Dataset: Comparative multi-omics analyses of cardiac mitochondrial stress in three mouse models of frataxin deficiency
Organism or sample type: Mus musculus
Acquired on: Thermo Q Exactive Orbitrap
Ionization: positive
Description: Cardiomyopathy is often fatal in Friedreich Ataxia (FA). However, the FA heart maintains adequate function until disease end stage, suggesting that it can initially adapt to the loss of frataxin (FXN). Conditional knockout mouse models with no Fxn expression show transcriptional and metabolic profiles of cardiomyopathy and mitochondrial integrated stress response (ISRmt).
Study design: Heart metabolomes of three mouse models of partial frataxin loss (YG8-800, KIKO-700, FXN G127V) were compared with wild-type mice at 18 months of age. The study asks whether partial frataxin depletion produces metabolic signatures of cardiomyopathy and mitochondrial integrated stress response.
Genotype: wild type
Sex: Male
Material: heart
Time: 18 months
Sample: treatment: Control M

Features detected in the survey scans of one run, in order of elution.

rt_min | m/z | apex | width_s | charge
12.67 | 221.021 | 5.4e4 | 12 | -
12.67 | 333.086 | 3.7e4 | 28 | -
12.67 | 392.915 | 3.6e4 | 12 | -
12.67 | 88.039 | 3.3e4 | 16 | -
12.67 | 464.082 | 3.3e4 | 9 | -
12.69 | 336.894 | 1.7e5 | 14 | -
12.69 | 433.887 | 1.6e5 | 14 | -
12.69 | 239.139 | 1.5e5 | 64 | -
12.69 | 357.934 | 1.0e5 | 26 | -
12.69 | 297.035 | 3.8e4 | 14 | -
12.69 | 161.993 | 2.8e4 | 11 | -
12.71 | 438.842 | 2.6e5 | 15 | -
12.71 | 414.884 | 1.9e5 | 21 | -
12.71 | 430.862 | 1.7e5 | 23 | -
12.71 | 400.901 | 6.1e4 | 12 | -
12.71 | 460.824 | 6.1e4 | 16 | -
12.71 | 528.839 | 5.7e4 | 20 | -
12.71 | 353.921 | 5.6e4 | 16 | -
12.71 | 218.943 | 4.0e4 | 18 | -
12.71 | 203.007 | 3.8e4 | 121 | -
12.71 | 480.936 | 3.3e4 | 15 | -
12.71 | 340.081 | 3.3e4 | 38 | -
12.71 | 146.027 | 3.1e4 | 10 | -
12.71 | 122.086 | 3.1e4 | 56 | -
12.71 | 409.942 | 3.1e4 | 9 | -
12.74 | 416.873 | 1.7e5 | 37 | -
12.74 | 263.053 | 1.2e5 | 14 | -
12.74 | 242.042 | 9.7e4 | 14 | -
12.74 | 224.032 | 9.7e4 | 11 | -
12.74 | 276.108 | 7.6e4 | 20 | -
12.74 | 180.087 | 6.5e4 | 20 | -
12.74 | 382.960 | 4.6e4 | 10 | -
12.74 | 265.009 | 4.4e4 | 13 | -
12.74 | 130.123 | 3.8e4 | 325 | -
12.74 | 414.897 | 3.5e4 | 18 | -
12.74 | 193.002 | 3.5e4 | 296 | -
12.76 | 260.053 | 2.2e5 | 18 | -
12.76 | 146.980 | 1.4e5 | 45 | -
12.78 | 285.034 | 3.7e4 | 10 | -
12.78 | 404.942 | 3.2e4 | 10 | -
12.78 | 399.986 | 2.9e4 | 9 | -
12.80 | 207.005 | 2.8e5 | 15 | -
12.80 | 124.053 | 2.5e4 | 33 | -
12.82 | 206.067 | 4.0e4 | 21 | -
12.82 | 497.963 | 3.1e4 | 8 | -
12.82 | 123.052 | 2.5e4 | 63 | -
12.82 | 228.123 | 2.5e4 | 75 | -
12.84 | 225.016 | 2.3e5 | 18 | -
12.84 | 298.993 | 8.5e4 | 14 | -
12.84 | 142.123 | 7.7e4 | 380 | -
12.84 | 402.056 | 6.6e4 | 18 | -
12.84 | 503.056 | 6.5e4 | 10 | -
12.84 | 478.960 | 4.7e4 | 20 | -
12.84 | 145.050 | 4.0e4 | 22 | -
12.84 | 366.081 | 3.9e4 | 14 | -
12.84 | 710.049 | 3.3e4 | 15 | -
12.84 | 545.013 | 2.9e4 | 9 | -
12.84 | 203.126 | 2.7e4 | 16 | -
12.84 | 81.034 | 2.5e4 | 9 | -
12.86 | 262.140 | 1.8e5 | 12 | -
12.86 | 306.094 | 1.1e5 | 27 | -
12.86 | 688.067 | 4.8e4 | 24 | -
12.86 | 284.053 | 4.1e4 | 18 | -
12.86 | 114.070 | 3.7e4 | 43 | -
12.86 | 178.036 | 3.4e4 | 88 | -
12.86 | 123.060 | 3.1e4 | 32 | -
12.86 | 566.995 | 2.9e4 | 8 | -
12.86 | 163.116 | 2.5e4 | 10 | -
12.88 | 521.067 | 2.5e5 | 12 | 1
12.88 | 305.001 | 1.4e5 | 22 | -
12.88 | 322.090 | 9.0e4 | 13 | -
12.88 | 266.042 | 7.7e4 | 13 | -
12.88 | 565.031 | 6.5e4 | 13 | -
12.88 | 292.103 | 4.7e4 | 13 | -
12.88 | 154.086 | 4.3e4 | 348 | -
12.88 | 191.082 | 4.0e4 | 341 | -
12.88 | 147.092 | 3.6e4 | 296 | -
12.88 | 266.160 | 3.1e4 | 27 | -
12.88 | 500.956 | 2.6e4 | 12 | -
12.90 | 543.049 | 2.3e5 | 12 | 1
12.90 | 402.978 | 1.4e5 | 19 | -
12.90 | 166.050 | 9.9e4 | 72 | -
12.90 | 127.039 | 6.8e4 | 17 | -
12.90 | 494.938 | 6.3e4 | 20 | -
12.90 | 290.146 | 5.5e4 | 14 | -
12.90 | 176.148 | 5.3e4 | 18 | -
12.90 | 167.093 | 2.8e4 | 57 | -
12.90 | 279.159 | 2.7e4 | 307 | -
12.90 | 387.128 | 2.7e4 | 8 | -
12.90 | 237.016 | 2.6e4 | 10 | -
12.93 | 191.103 | 3.1e4 | 12 | -
12.93 | 600.909 | 2.9e4 | 13 | -
12.95 | 631.150 | 1.1e5 | 14 | 1
12.95 | 269.116 | 4.1e4 | 13 | -
12.95 | 578.927 | 3.8e4 | 17 | -
12.95 | 484.605 | 3.4e4 | 12 | -
12.97 | 305.080 | 4.1e4 | 17 | -
12.97 | 276.155 | 3.1e4 | 10 | -
12.97 | 126.074 | 3.1e4 | 287 | -
12.97 | 559.159 | 3.0e4 | 17 | -
